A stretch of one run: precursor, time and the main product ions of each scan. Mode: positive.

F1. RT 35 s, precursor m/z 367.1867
{"peaks": [[101.025,7],[146.060,5],[160.074,11],[163.065,9],[165.955,6],[180.929,7],[205.138,13],[236.979,7],[262.952,7],[278.981,6],[289.925,5],[290.078,8],[318.050,9],[321.967,8],[322.126,22],[365.100,7],[367.190,100]]}

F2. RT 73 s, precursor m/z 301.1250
{"peaks": [[85.031,11],[91.039,9],[121.059,10],[132.052,10],[155.966,5],[157.014,8],[181.914,7],[201.065,7],[228.059,11],[233.127,5],[245.854,19],[255.998,9],[301.124,100]]}

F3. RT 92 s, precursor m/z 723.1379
{"peaks": [[145.030,10],[147.044,6],[175.073,6],[177.053,53],[178.055,14],[199.037,16],[211.038,8],[215.013,9],[219.058,6],[233.028,52],[251.023,6],[282.078,6],[306.975,7],[337.053,26],[338.054,9],[387.134,6],[409.073,100],[569.597,7]]}

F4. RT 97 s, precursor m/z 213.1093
{"peaks": [[84.961,15],[89.057,9],[155.068,7],[184.098,5],[204.164,10],[213.109,100]]}

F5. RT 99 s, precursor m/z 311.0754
{"peaks": [[91.054,100],[92.058,8],[101.022,7],[175.133,6],[183.102,13],[193.090,10],[214.077,7],[230.115,8],[233.986,7],[265.073,14],[270.980,7],[279.061,8]]}

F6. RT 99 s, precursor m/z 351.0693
{"peaks": [[94.071,9],[99.075,6],[135.115,9],[149.090,8],[153.124,9],[164.069,6],[171.140,14],[176.119,11],[176.981,8],[191.025,7],[192.066,6],[233.009,8],[285.111,9],[305.108,7],[305.980,6],[331.118,8],[349.182,100],[351.065,54]]}

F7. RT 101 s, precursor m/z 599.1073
{"peaks": [[145.026,10],[146.031,10],[177.055,100],[221.000,7],[236.000,7],[243.088,7],[271.000,11],[273.099,7],[287.044,23],[297.072,7],[298.105,8],[299.074,9],[352.122,9],[368.146,6],[425.031,7],[515.192,11],[541.052,8],[596.221,6]]}

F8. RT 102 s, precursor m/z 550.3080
{"peaks": [[89.058,7],[133.087,19],[134.088,3],[175.107,4],[177.065,7],[177.114,12],[178.113,4],[189.064,3],[190.062,4],[221.138,5],[283.184,4],[327.227,4],[371.228,100],[372.232,14],[373.229,9],[423.007,5],[548.010,3],[550.308,46]]}

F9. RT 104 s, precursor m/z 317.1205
{"peaks": [[95.084,6],[105.029,21],[123.047,6],[124.989,4],[147.019,6],[147.052,8],[181.129,6],[195.106,5],[203.065,7],[212.932,5],[215.153,7],[227.135,4],[259.115,4],[317.118,100]]}

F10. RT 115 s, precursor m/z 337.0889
{"peaks": [[81.012,11],[97.029,7],[128.113,10],[154.069,9],[175.032,6],[177.053,6],[207.083,14],[242.076,7],[243.105,11],[257.006,8],[258.018,7],[265.052,6],[287.044,9],[289.117,9],[296.150,7],[307.945,6],[335.249,7],[337.086,100]]}

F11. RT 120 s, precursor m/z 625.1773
{"peaks": [[99.044,21],[177.054,21],[337.071,42],[355.092,42],[356.087,25],[367.091,29],[368.079,31],[469.104,41],[487.121,68],[488.124,40],[505.131,64],[541.122,32],[589.156,42],[607.171,66],[608.169,33],[622.021,36],[622.341,30],[625.181,100]]}

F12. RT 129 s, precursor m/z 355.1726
{"peaks": [[125.059,5],[129.056,5],[147.043,11],[175.112,7],[180.063,8],[183.985,6],[219.043,5],[227.037,7],[227.130,8],[251.072,5],[261.033,6],[270.109,5],[289.160,6],[296.065,6],[311.080,9],[316.938,7],[336.669,10],[355.171,100]]}

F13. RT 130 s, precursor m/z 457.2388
{"peaks": [[86.032,6],[105.021,7],[127.043,8],[168.133,6],[177.064,6],[183.001,6],[189.124,30],[207.143,9],[223.137,7],[249.056,11],[347.123,8],[352.713,8],[373.177,10],[383.063,6],[415.184,8],[421.124,6],[455.232,16],[457.239,100]]}

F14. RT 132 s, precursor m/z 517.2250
{"peaks": [[129.070,5],[133.026,4],[149.080,4],[153.088,5],[163.108,4],[177.054,13],[177.079,6],[205.074,4],[267.048,4],[269.135,4],[285.098,6],[297.105,4],[302.143,4],[326.963,4],[375.160,4],[491.813,4],[515.201,7],[517.227,100]]}

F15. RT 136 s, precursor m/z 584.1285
{"peaks": [[177.049,32],[207.066,19],[230.041,21],[309.070,18],[313.073,36],[337.075,16],[358.053,15],[365.064,34],[387.040,39],[433.126,20],[435.053,28],[437.082,65],[443.061,17],[455.090,100],[459.083,20],[518.120,17],[565.165,22],[584.133,45]]}

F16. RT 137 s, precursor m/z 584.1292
{"peaks": [[116.065,27],[309.072,32],[313.070,47],[313.333,22],[337.069,28],[353.103,39],[359.171,26],[363.031,22],[387.039,50],[405.054,63],[406.048,29],[437.085,52],[455.096,100],[457.455,24],[489.064,31],[557.064,24],[581.319,43],[584.132,50]]}

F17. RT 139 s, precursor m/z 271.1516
{"peaks": [[93.055,4],[112.989,5],[176.047,5],[191.050,6],[236.068,5],[239.067,3],[240.132,4],[247.030,5],[247.083,5],[271.151,100]]}

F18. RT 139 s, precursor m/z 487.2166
{"peaks": [[117.031,12],[127.019,8],[133.109,11],[149.086,9],[167.111,8],[177.097,9],[200.004,9],[224.078,11],[239.019,9],[240.123,8],[259.136,9],[289.183,8],[291.153,9],[311.147,8],[330.062,10],[418.155,13],[484.211,9],[487.215,100]]}

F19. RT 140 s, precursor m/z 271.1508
{"peaks": [[99.041,3],[123.114,5],[137.097,3],[186.975,2],[207.137,3],[213.104,2],[219.102,3],[221.010,3],[223.959,3],[233.994,3],[237.035,2],[243.052,3],[247.087,3],[249.967,3],[255.037,3],[258.090,3],[267.043,3],[271.153,100]]}

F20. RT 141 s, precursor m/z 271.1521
{"peaks": [[83.012,5],[98.971,6],[116.984,7],[133.027,7],[135.002,8],[145.035,4],[149.093,7],[156.032,7],[169.089,7],[190.951,8],[194.030,6],[247.098,6],[248.036,6],[250.112,8],[260.085,7],[260.992,7],[262.037,5],[271.151,100]]}

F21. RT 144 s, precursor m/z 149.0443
{"peaks": [[133.013,10],[149.045,100]]}

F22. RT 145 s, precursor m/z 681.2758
{"peaks": [[121.101,8],[172.039,16],[204.066,23],[214.092,8],[229.090,12],[231.112,13],[246.018,9],[259.108,48],[260.118,11],[271.089,8],[301.118,100],[302.116,18],[319.127,78],[335.128,18],[337.139,54],[338.144,33],[345.142,29],[664.283,11]]}

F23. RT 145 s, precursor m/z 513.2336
{"peaks": [[105.066,13],[131.085,15],[142.090,14],[145.102,27],[146.064,35],[150.101,17],[177.054,25],[207.071,14],[217.132,14],[227.205,14],[229.118,15],[247.130,100],[307.114,15],[371.116,19],[409.180,29],[469.562,13],[482.203,21],[510.075,14]]}

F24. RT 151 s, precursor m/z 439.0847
{"peaks": [[95.084,4],[99.043,3],[105.021,3],[137.133,4],[145.049,4],[151.117,3],[159.002,3],[231.075,3],[280.032,3],[321.053,4],[364.122,3],[387.065,5],[393.002,3],[395.088,3],[407.054,10],[408.068,9],[436.676,5],[439.085,100]]}

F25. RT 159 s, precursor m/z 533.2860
{"peaks": [[121.110,5],[135.045,4],[160.073,12],[161.135,8],[207.138,5],[217.163,5],[233.160,4],[246.010,4],[255.141,5],[326.181,6],[354.086,5],[376.146,5],[411.090,6],[453.196,4],[498.212,4],[498.497,4],[531.239,5],[533.283,100]]}

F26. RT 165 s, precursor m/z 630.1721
{"peaks": [[85.029,12],[129.055,10],[147.063,9],[153.019,19],[177.054,15],[195.025,6],[301.068,5],[303.085,100],[304.091,12],[331.100,6],[377.055,9],[395.065,9],[449.140,16],[465.140,15],[476.117,24],[477.117,6],[611.199,9],[630.170,9]]}

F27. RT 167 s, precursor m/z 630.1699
{"peaks": [[85.030,7],[87.046,5],[129.056,11],[153.019,15],[177.056,16],[281.073,4],[303.086,100],[304.092,12],[305.092,6],[331.100,10],[345.094,6],[431.135,8],[449.141,15],[465.143,26],[476.118,19],[477.117,12],[611.193,6],[630.172,12]]}

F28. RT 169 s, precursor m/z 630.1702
{"peaks": [[129.053,12],[147.066,15],[177.055,19],[286.044,16],[301.071,100],[302.071,34],[303.087,42],[375.038,22],[393.047,24],[415.117,12],[432.142,10],[449.138,13],[463.124,39],[464.131,11],[465.140,18],[476.119,12],[609.183,17],[628.150,11]]}

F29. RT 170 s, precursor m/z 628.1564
{"peaks": [[129.051,38],[153.024,49],[172.041,34],[177.019,43],[286.044,43],[301.077,79],[302.074,49],[303.083,62],[317.062,45],[323.045,73],[331.099,100],[341.264,34],[375.037,74],[378.021,71],[393.048,95],[464.135,42],[465.135,38],[609.173,37]]}

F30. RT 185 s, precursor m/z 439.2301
{"peaks": [[177.058,6],[179.034,6],[201.034,6],[203.045,9],[204.057,6],[207.065,5],[219.136,6],[241.118,5],[245.175,7],[249.049,10],[259.176,9],[266.203,7],[267.170,6],[325.957,6],[351.153,6],[389.663,8],[397.172,6],[439.231,100]]}

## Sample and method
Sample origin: Citrus sinensis
Instrument: maXis 4G
Sample: extract: ethanol (100%); material: leaf
Data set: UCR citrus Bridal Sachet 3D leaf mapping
